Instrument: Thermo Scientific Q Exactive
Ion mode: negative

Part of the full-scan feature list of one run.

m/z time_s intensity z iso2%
509.348 139 3.4e5 - -
656.426 139 6.1e5 - -
437.328 139 5.3e5 - -
481.317 139 5.1e5 - -
525.416 139 4.9e5 - -
439.343 139 1.1e6 1 -
423.312 139 1.0e6 - -
538.492 139 7.9e5 - -
355.322 139 6.8e5 - -
348.203 139 6.6e5 - -
357.119 139 6.1e5 - -
407.281 139 6.0e5 - -
345.119 139 5.8e5 - -
525.489 139 5.2e5 - -
328.665 139 4.2e5 - -
429.177 139 4.2e5 - -
304.066 139 4.1e5 - -
537.380 139 3.6e5 - -
343.228 140 1.5e6 1 -
427.344 140 1.5e6 1 -
309.170 140 1.3e6 - -
467.338 140 1.3e6 - -
397.332 140 1.2e6 - -
317.160 140 1.1e6 - -
341.306 140 1.1e6 - -
469.354 140 8.3e5 - -
483.370 140 7.9e5 - -
375.221 140 7.4e5 - -
497.349 140 7.3e5 - -
453.322 140 6.8e5 - -
287.222 140 5.7e5 - -
455.229 140 5.2e5 - -
919.562 140 4.9e5 - -
366.272 140 4.3e5 - -
434.239 140 3.7e5 - -
453.250 140 3.6e5 - -
425.291 140 1.4e6 - -
655.422 140 1.2e6 - -
453.395 140 8.7e5 - -
277.182 140 6.2e5 - -
279.387 140 5.5e5 - -
275.046 140 4.7e5 - -
279.056 140 4.3e5 - -
275.202 140 4.1e5 - -
351.221 140 1.4e6 - -
439.307 140 1.2e6 - -
395.281 140 9.3e5 - -
481.353 140 8.0e5 - -
293.139 140 6.8e5 - -
166.051 140 6.3e5 - -
301.239 140 6.0e5 - -
249.150 140 5.4e5 - -
398.299 140 5.4e5 - -
326.278 140 4.3e5 - -
303.145 140 3.9e5 - -
295.155 140 3.6e5 - -
451.307 140 3.5e5 - -
251.202 140 3.5e5 - -
471.296 140 3.4e5 - -
539.359 140 3.3e5 - -
411.312 141 1.1e6 - -
423.276 141 5.9e5 - -
333.155 141 5.8e5 - -
314.206 141 5.4e5 - -
280.138 141 4.5e5 - -
309.244 141 3.9e5 - -
227.056 141 1.6e6 - -
299.222 141 7.5e5 - -
307.119 141 6.2e5 - -
281.067 141 4.8e5 3 -
398.336 141 3.8e5 - -
255.387 141 1.1e6 - -
283.444 141 1.1e6 - -
441.359 141 9.1e5 - -
395.244 141 9.1e5 - -
328.163 141 7.6e5 - -
223.171 141 6.6e5 - -
329.170 141 4.7e5 - -
351.255 141 4.7e5 - -
437.291 141 4.4e5 - -
382.268 141 4.2e5 - -
225.186 141 4.2e5 - -
258.154 141 3.6e5 - -
481.281 141 3.2e5 - -
302.169 141 3.0e5 - -
351.182 141 2.9e5 - -
369.265 141 1.5e6 - -
295.228 141 1.5e6 - -
337.239 141 1.2e6 - -
201.150 141 9.8e5 - -
245.140 141 7.8e5 - -
259.155 141 7.2e5 - -
273.207 141 6.1e5 - -
211.098 141 5.1e5 - -
409.260 141 5.0e5 - -
365.234 141 4.9e5 - -
207.139 141 4.8e5 - -
327.291 141 3.3e5 - -
179.012 142 7.1e5 - -
697.319 142 6.1e5 - -
183.066 142 5.5e5 - -
195.139 142 8.7e5 - -
224.028 142 3.5e5 - -
381.265 142 1.2e6 - -
253.124 142 9.0e5 - -
327.155 143 4.4e5 - -
317.212 143 4.2e5 - -
193.123 143 4.2e5 - -
116.072 143 3.7e5 - -
242.122 143 1.2e6 - -
99.008 143 2.7e5 - -
244.138 143 1.5e6 - -
313.275 143 1.1e6 - -
221.082 143 9.8e5 - -
319.228 143 9.2e5 - -
328.222 143 5.1e5 - -
155.035 143 4.7e5 - -
293.213 143 4.3e5 - -
443.192 143 3.1e5 - -
300.117 143 3.0e5 - -
411.348 144 1.5e6 1 -
425.364 144 6.6e5 - -
127.077 144 3.4e5 - -
151.040 144 3.1e5 - -
356.289 144 3.0e5 - -
314.169 144 2.4e5 - -
197.155 145 5.5e5 - -
233.155 145 1.2e6 - -
295.192 145 1.1e6 - -
149.010 145 9.1e5 - -
923.505 145 6.5e5 1 -
309.207 145 5.9e5 - -
352.125 145 4.2e5 - -
244.101 145 3.4e5 - -
511.400 145 3.3e5 - -
121.031 145 2.9e5 - -
539.431 145 2.8e5 - -
260.086 145 2.7e5 - -
257.176 145 1.3e6 - -
166.040 145 9.7e5 - -
497.385 145 7.0e5 - -
225.062 145 6.8e5 - -
258.143 145 6.2e5 - -
267.197 145 5.5e5 - -
316.185 145 4.3e5 - -
115.921 145 3.0e5 - -
404.229 145 2.8e5 - -
240.106 145 2.7e5 - -
399.312 146 1.3e6 1 -
335.152 146 5.1e5 - -
281.213 146 2.6e5 - -
387.098 146 3.8e5 - -
439.235 146 3.3e5 - -
151.076 146 3.3e5 - -
381.156 146 3.2e5 - -
485.240 146 2.8e5 - -
309.135 146 2.7e5 - -
312.227 146 9.6e5 - -
167.038 146 5.8e5 - -
213.041 146 4.8e5 - -
303.182 147 3.0e5 - -
285.244 147 7.4e5 - -
343.170 147 5.5e5 - -
140.919 147 4.6e5 - -
330.237 147 3.7e5 - -
137.024 147 3.1e5 - -
183.139 147 3.6e5 - -
156.001 147 3.1e5 - -
315.075 148 1.3e6 - -
231.124 148 1.2e6 - -
155.108 148 6.8e5 - -
265.181 148 5.5e5 - -
142.917 148 4.0e5 - -
253.181 148 1.6e6 - -
353.233 148 1.2e6 - -
91.022 148 1.1e6 - -
208.062 148 5.9e5 - -
272.159 148 4.7e5 - -
339.218 148 1.4e6 - -
613.506 148 8.4e5 - -
297.048 148 7.6e5 - -
525.344 148 5.7e5 - -
336.130 148 5.3e5 - -
353.198 149 1.1e6 - -
641.573 149 9.9e5 1 -
201.113 149 4.8e5 - -
529.447 149 4.3e5 - -
383.317 149 1.6e6 - -
215.056 149 1.5e6 - -
209.155 149 1.4e6 - -
411.275 149 9.9e5 - -
221.155 149 9.8e5 - -
513.343 149 5.7e5 - -
194.906 149 5.1e5 - -
213.113 149 3.9e5 - -
399.275 149 1.5e6 1 -
469.317 149 1.1e6 - -
441.323 149 1.1e6 - -
467.302 149 5.6e5 - -
385.260 149 1.5e6 - -
